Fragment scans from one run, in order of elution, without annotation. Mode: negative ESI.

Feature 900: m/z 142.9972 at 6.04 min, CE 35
peak_mz:56.994, relInt:9999
peak_mz:59.013, relInt:1405
peak_mz:60.992, relInt:1028
peak_mz:71.013, relInt:3828
peak_mz:74.024, relInt:3276
peak_mz:83.049, relInt:1849
peak_mz:84.044, relInt:1272
peak_mz:87.007, relInt:1537
peak_mz:88.039, relInt:3532
peak_mz:100.985, relInt:1069
peak_mz:101.060, relInt:2756
peak_mz:102.055, relInt:1391
peak_mz:103.050, relInt:2125
peak_mz:109.140, relInt:1042
peak_mz:115.003, relInt:2088
peak_mz:140.063, relInt:1046

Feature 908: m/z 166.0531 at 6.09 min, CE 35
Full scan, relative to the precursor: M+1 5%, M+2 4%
peak_mz:68.994, relInt:504
peak_mz:79.956, relInt:3601
peak_mz:80.964, relInt:331
peak_mz:124.006, relInt:251
peak_mz:166.053, relInt:9999

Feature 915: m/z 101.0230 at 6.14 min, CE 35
peak_mz:56.994, relInt:9999
peak_mz:57.033, relInt:358
peak_mz:60.992, relInt:5585
peak_mz:71.013, relInt:302
peak_mz:99.041, relInt:478
peak_mz:101.023, relInt:415

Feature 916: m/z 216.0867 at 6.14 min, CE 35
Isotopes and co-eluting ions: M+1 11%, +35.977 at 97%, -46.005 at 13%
peak_mz:72.008, relInt:4714
peak_mz:87.007, relInt:6381
peak_mz:88.038, relInt:3359
peak_mz:100.986, relInt:9999
peak_mz:106.041, relInt:5786
peak_mz:107.049, relInt:8285
peak_mz:108.020, relInt:8827
peak_mz:127.998, relInt:6176
peak_mz:147.029, relInt:3264

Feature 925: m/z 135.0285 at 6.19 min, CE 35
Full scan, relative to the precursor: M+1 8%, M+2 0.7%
peak_mz:59.012, relInt:477
peak_mz:71.012, relInt:328
peak_mz:72.992, relInt:1485
peak_mz:75.007, relInt:9999
peak_mz:89.023, relInt:306
peak_mz:117.018, relInt:921
peak_mz:135.029, relInt:6933

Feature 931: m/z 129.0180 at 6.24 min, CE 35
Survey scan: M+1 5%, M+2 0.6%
peak_mz:57.033, relInt:3964
peak_mz:58.993, relInt:3879
peak_mz:67.017, relInt:9999
peak_mz:68.994, relInt:3933
peak_mz:71.012, relInt:499
peak_mz:83.012, relInt:722
peak_mz:85.028, relInt:1770
peak_mz:99.008, relInt:302
peak_mz:129.018, relInt:1012

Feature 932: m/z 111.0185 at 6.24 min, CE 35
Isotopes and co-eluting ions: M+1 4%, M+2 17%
peak_mz:55.017, relInt:787
peak_mz:71.012, relInt:618
peak_mz:78.925, relInt:344
peak_mz:83.012, relInt:9999
peak_mz:84.015, relInt:307
peak_mz:111.019, relInt:6547

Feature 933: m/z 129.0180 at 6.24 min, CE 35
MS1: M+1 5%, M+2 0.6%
peak_mz:70.028, relInt:2372
peak_mz:72.992, relInt:1556
peak_mz:85.028, relInt:626
peak_mz:86.023, relInt:1446
peak_mz:87.044, relInt:983
peak_mz:88.039, relInt:3899
peak_mz:114.018, relInt:9999

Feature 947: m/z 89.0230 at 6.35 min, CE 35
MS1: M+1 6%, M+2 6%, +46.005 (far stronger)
peak_mz:59.012, relInt:845
peak_mz:66.045, relInt:646
peak_mz:74.989, relInt:9999
peak_mz:75.961, relInt:1304

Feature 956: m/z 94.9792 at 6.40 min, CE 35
peak_mz:76.969, relInt:9999
peak_mz:94.979, relInt:4729

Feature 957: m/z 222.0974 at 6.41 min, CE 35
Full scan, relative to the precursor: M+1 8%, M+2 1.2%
peak_mz:57.033, relInt:1246
peak_mz:59.012, relInt:1137
peak_mz:59.984, relInt:766
peak_mz:60.992, relInt:9999
peak_mz:71.012, relInt:1444
peak_mz:73.028, relInt:3291
peak_mz:83.012, relInt:603
peak_mz:87.007, relInt:705
peak_mz:101.023, relInt:3425
peak_mz:130.049, relInt:999
peak_mz:156.942, relInt:391

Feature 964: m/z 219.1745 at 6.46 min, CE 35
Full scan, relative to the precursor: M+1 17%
peak_mz:60.992, relInt:191
peak_mz:219.175, relInt:9999

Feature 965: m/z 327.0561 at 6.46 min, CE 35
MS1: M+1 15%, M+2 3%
peak_mz:75.007, relInt:1235
peak_mz:135.028, relInt:9999
peak_mz:166.053, relInt:787

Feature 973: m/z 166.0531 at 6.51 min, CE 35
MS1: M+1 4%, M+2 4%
peak_mz:68.994, relInt:518
peak_mz:79.956, relInt:3737
peak_mz:80.964, relInt:353
peak_mz:96.019, relInt:186
peak_mz:124.014, relInt:1278
peak_mz:166.053, relInt:9999

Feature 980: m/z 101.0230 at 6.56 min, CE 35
peak_mz:56.994, relInt:9999
peak_mz:60.992, relInt:5869
peak_mz:99.041, relInt:406
peak_mz:101.023, relInt:436

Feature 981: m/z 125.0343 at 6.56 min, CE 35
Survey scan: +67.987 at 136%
peak_mz:52.633, relInt:716
peak_mz:53.030, relInt:705
peak_mz:57.394, relInt:784
peak_mz:60.610, relInt:796
peak_mz:62.463, relInt:812
peak_mz:62.491, relInt:778
peak_mz:76.601, relInt:774
peak_mz:80.349, relInt:891
peak_mz:81.044, relInt:9999

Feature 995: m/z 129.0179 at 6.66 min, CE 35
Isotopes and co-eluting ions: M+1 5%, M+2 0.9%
peak_mz:55.017, relInt:391
peak_mz:57.033, relInt:4304
peak_mz:58.992, relInt:6323
peak_mz:67.017, relInt:9999
peak_mz:68.994, relInt:5932
peak_mz:71.012, relInt:745
peak_mz:74.023, relInt:508
peak_mz:83.012, relInt:991
peak_mz:85.028, relInt:3642
peak_mz:111.008, relInt:438
peak_mz:129.018, relInt:907

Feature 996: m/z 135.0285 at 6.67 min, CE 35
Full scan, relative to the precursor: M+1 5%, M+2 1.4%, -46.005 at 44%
peak_mz:59.013, relInt:508
peak_mz:72.992, relInt:1540
peak_mz:75.007, relInt:9999
peak_mz:89.023, relInt:959
peak_mz:90.970, relInt:386
peak_mz:109.940, relInt:518
peak_mz:117.018, relInt:438
peak_mz:135.029, relInt:6430

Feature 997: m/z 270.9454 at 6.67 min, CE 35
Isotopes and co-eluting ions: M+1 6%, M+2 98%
peak_mz:78.917, relInt:9999

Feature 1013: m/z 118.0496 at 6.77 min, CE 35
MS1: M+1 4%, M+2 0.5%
peak_mz:72.008, relInt:9887
peak_mz:74.023, relInt:9999
peak_mz:118.050, relInt:3794

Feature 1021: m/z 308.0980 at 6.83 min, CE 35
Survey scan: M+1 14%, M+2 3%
peak_mz:87.007, relInt:9999
peak_mz:98.060, relInt:1893
peak_mz:170.045, relInt:1171

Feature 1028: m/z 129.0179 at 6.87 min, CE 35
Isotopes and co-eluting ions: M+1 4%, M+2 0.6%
peak_mz:71.012, relInt:4892
peak_mz:74.023, relInt:9618
peak_mz:77.880, relInt:3383
peak_mz:85.028, relInt:5771
peak_mz:87.044, relInt:9999
peak_mz:88.039, relInt:3664
peak_mz:94.950, relInt:3921
peak_mz:108.939, relInt:3410
peak_mz:112.039, relInt:3745

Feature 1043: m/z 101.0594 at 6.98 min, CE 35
peak_mz:57.033, relInt:3430
peak_mz:59.012, relInt:3881
peak_mz:59.024, relInt:1806
peak_mz:59.049, relInt:529
peak_mz:60.008, relInt:9999
peak_mz:81.985, relInt:547
peak_mz:82.913, relInt:537
peak_mz:90.920, relInt:522

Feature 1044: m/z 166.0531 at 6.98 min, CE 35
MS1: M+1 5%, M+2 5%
peak_mz:68.994, relInt:777
peak_mz:75.007, relInt:117
peak_mz:79.956, relInt:3632
peak_mz:80.964, relInt:278
peak_mz:122.032, relInt:139
peak_mz:166.053, relInt:9999

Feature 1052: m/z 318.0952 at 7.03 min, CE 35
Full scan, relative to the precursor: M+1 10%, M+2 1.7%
peak_mz:60.992, relInt:2394
peak_mz:78.958, relInt:4555
peak_mz:96.968, relInt:861
peak_mz:122.984, relInt:413
peak_mz:124.999, relInt:3457
peak_mz:152.995, relInt:2478
peak_mz:167.010, relInt:350
peak_mz:171.005, relInt:9999
peak_mz:181.026, relInt:566
peak_mz:182.058, relInt:1135
peak_mz:197.021, relInt:2496
peak_mz:226.048, relInt:976

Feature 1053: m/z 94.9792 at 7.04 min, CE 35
peak_mz:76.969, relInt:9999
peak_mz:94.979, relInt:5151

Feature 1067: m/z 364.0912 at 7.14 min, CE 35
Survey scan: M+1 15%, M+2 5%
peak_mz:79.956, relInt:412
peak_mz:124.006, relInt:9999

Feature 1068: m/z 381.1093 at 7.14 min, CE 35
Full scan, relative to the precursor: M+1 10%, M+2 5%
peak_mz:79.956, relInt:398
peak_mz:124.006, relInt:9999

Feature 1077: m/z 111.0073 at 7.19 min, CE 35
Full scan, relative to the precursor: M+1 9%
peak_mz:53.062, relInt:595
peak_mz:57.033, relInt:1832
peak_mz:68.994, relInt:5737
peak_mz:72.991, relInt:1329
peak_mz:78.889, relInt:718
peak_mz:78.894, relInt:721
peak_mz:84.020, relInt:1420
peak_mz:85.028, relInt:9999
peak_mz:93.016, relInt:869
peak_mz:95.013, relInt:1426
peak_mz:100.101, relInt:768
peak_mz:100.870, relInt:780

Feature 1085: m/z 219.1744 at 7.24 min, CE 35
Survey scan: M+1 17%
peak_mz:219.089, relInt:154
peak_mz:219.140, relInt:126
peak_mz:219.175, relInt:9999
peak_mz:219.219, relInt:127
peak_mz:219.246, relInt:65
peak_mz:219.270, relInt:98

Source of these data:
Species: Mus musculus
Mass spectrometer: Thermo Q Exactive Orbitrap
Preparation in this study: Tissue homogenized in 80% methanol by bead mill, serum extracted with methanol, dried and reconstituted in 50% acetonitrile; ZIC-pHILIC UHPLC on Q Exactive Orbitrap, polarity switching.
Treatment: 13C-glucose infusion of dam for 3 hours
Health: normal pregnancy (euglycemic)
Genotype: wild type dam
Material: fetal brain
Time: embryonic day 18
Project: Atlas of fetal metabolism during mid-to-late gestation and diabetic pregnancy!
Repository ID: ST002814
